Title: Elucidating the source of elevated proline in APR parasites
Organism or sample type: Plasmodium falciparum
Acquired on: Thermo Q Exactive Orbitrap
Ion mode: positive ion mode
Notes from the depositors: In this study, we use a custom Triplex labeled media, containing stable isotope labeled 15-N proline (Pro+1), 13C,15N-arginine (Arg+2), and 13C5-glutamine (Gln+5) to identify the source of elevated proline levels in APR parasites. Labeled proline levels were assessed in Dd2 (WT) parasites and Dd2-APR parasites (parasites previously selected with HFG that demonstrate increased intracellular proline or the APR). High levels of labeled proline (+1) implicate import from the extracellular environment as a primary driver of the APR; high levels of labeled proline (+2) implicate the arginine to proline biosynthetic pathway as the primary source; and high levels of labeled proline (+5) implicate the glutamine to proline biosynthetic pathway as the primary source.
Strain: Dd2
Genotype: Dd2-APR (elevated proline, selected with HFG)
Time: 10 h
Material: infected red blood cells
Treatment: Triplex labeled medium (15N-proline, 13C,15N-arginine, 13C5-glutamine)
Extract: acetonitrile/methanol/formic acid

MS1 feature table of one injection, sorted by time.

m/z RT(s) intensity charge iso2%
634.151 235 4.0e5 - -
657.134 235 2.3e5 - -
718.168 235 1.6e5 1 -
659.184 235 1.2e5 - -
646.151 235 2.8e5 1 -
620.163 235 2.8e5 - -
701.142 236 2.1e5 - -
680.155 236 1.8e5 - -
122.043 236 1.3e5 - -
666.169 237 1.5e5 - -
671.181 238 1.4e5 - -
702.137 238 1.5e5 - -
214.180 239 1.6e5 - -
651.146 239 7.1e5 - -
653.146 239 1.9e5 - -
150.068 241 2.9e5 - -
214.079 241 1.3e5 - -
214.101 243 1.3e5 - -
214.009 243 1.7e5 - -
203.931 244 4.9e5 - -
450.049 244 1.8e5 - -
651.146 245 5.5e5 - -
653.142 245 1.5e5 - -
651.186 246 6.7e5 - -
393.051 246 2.4e5 - -
641.262 246 1.2e5 - -
215.089 246 1.1e5 - -
448.051 246 4.6e5 - -
214.170 246 1.5e5 - -
705.185 246 1.1e5 1 -
648.167 246 6.4e5 - -
684.145 246 3.3e5 1 -
703.187 247 2.9e5 1 -
652.188 247 1.7e5 - -
195.123 247 5.6e5 - -
342.045 247 3.3e5 - -
497.061 247 2.7e5 - -
89.507 247 1.8e5 - -
446.054 248 6.7e5 - -
649.170 248 3.1e5 - -
